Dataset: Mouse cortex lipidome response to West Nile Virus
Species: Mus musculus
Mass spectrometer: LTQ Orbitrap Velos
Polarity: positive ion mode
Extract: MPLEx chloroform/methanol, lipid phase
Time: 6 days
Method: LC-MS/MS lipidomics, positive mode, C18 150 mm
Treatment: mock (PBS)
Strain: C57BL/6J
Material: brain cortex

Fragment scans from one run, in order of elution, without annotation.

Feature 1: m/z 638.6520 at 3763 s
581.122 4
582.413 31
593.598 100
594.624 12
620.704 27

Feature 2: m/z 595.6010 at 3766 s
309.281 55
310.270 100
311.268 47
312.332 6
327.298 15
328.308 23
329.364 11
576.714 11
577.579 11

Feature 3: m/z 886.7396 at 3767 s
252.268 14
264.268 100
282.278 11
384.384 5
618.624 10
624.026 4
630.616 52
632.632 6
648.625 19

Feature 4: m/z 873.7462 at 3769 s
125.000 7
184.073 100
185.076 29
186.077 17

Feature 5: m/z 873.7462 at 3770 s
184.103 100
185.054 46
186.212 60
308.270 24
381.257 21
421.449 18
467.428 18
478.848 17
506.462 49
507.386 19
537.831 28
607.422 16
694.703 16
814.905 21

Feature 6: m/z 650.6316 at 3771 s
265.207 4
620.679 17
632.650 100

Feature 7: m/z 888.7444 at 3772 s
605.688 3
649.858 2
650.715 3
731.037 2
744.518 2
786.717 3
798.894 3
812.836 6
829.995 4
835.764 3
851.844 9
866.344 3
870.918 6
888.744 100

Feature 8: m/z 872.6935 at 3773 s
183.989 100
185.033 28
186.033 13
466.210 5
506.402 9
854.815 5

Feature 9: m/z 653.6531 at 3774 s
179.106 19
193.024 36
195.013 24
260.170 37
277.232 20
293.170 44
467.001 40
560.500 51
561.588 78
569.483 31
571.434 19
579.398 23
635.701 100
638.685 27

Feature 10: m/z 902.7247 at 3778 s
227.260 8
289.258 10
592.586 9
596.383 9
633.511 9
722.492 7
731.028 26
814.283 15
832.431 11
843.207 10
844.939 18
845.752 18
846.671 100
884.869 26

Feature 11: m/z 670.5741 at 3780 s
268.287 7
311.229 5
341.081 7
385.269 12
523.528 6
607.572 65
610.696 8
624.788 10
625.597 100
626.471 8
634.638 15
638.495 5
652.625 83
653.386 33

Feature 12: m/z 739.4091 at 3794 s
340.020 37
359.219 11
365.374 100
547.377 17
552.459 16
558.610 19
559.715 28
570.885 18
597.556 13
670.040 12
676.731 19
694.691 19
721.870 30
722.633 93

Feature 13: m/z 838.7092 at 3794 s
95.085 7
146.981 18
184.073 100
207.997 16
264.270 9
279.287 6
290.283 46
291.287 45
292.289 17
631.565 6
653.544 9
654.612 5
655.619 79
779.613 24

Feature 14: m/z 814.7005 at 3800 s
183.991 6
629.581 20
634.821 10
673.569 25
716.650 5
771.541 20
796.680 100

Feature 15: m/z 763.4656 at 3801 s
183.999 31
321.975 21
389.396 40
407.389 100
745.404 7
746.412 32

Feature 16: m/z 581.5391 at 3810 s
509.316 8
512.434 6
525.284 100
526.223 32

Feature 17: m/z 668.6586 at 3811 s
266.284 33
267.287 6
284.294 44
285.298 7
384.383 14
632.633 11
633.637 5
650.643 100
651.648 47

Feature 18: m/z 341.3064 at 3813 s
81.081 83
111.083 100
121.096 67
251.019 62
325.695 42

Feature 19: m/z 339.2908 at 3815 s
83.108 8
97.128 11
122.995 11
135.122 13
149.123 21
177.179 8
181.215 7
198.977 8
227.203 9
247.310 100
249.313 8
265.282 84
283.327 16
293.316 6

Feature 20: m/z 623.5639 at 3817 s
265.314 5
267.298 7
313.280 13
339.348 46
341.333 43
367.292 5
567.264 5
605.605 100

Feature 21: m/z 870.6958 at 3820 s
184.007 100
632.670 9
650.642 5
794.757 68
811.983 5
812.758 39

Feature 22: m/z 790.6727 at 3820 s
184.073 100
185.077 11
649.515 6

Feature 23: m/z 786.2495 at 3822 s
184.119 100
271.297 37
322.372 47
480.268 49
502.480 38
528.659 48
533.317 69
534.386 34
643.900 40
645.384 74
695.885 49
726.697 30
767.885 94
769.627 65

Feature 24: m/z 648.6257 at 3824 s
144.937 1
263.308 1
266.280 3
282.316 1
351.221 2
384.417 1
408.360 2
517.401 1
557.687 1
564.951 2
569.593 1
575.548 3
630.763 16
648.635 100

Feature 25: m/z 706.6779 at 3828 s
184.073 100
264.268 7
327.079 5
328.081 4
453.220 7
454.224 13
579.358 4
580.362 24
683.169 4

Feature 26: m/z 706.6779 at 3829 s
183.991 8
377.352 4
521.686 5
579.426 31
580.393 100
581.438 25
609.555 7
633.459 5
647.296 5
651.466 5
690.975 7

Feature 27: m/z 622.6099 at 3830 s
128.081 9
199.031 11
295.300 13
308.284 6
312.262 9
314.265 21
325.360 7
338.378 36
350.344 9
406.468 10
510.212 15
566.434 18
604.752 29
622.607 100

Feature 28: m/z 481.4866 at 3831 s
389.402 5
406.450 10
407.407 15
425.454 8
426.449 62
427.434 100

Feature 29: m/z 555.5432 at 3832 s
316.375 34
429.462 27
432.365 19
446.544 20
475.276 13
495.319 25
499.277 100
500.213 28
537.641 53
538.391 21

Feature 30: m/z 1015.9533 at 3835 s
428.493 19
629.444 24
630.767 45
631.694 27
635.682 19
708.539 39
732.547 16
733.431 33
880.892 12
956.079 21
959.756 19
983.522 17
997.137 34
998.099 100
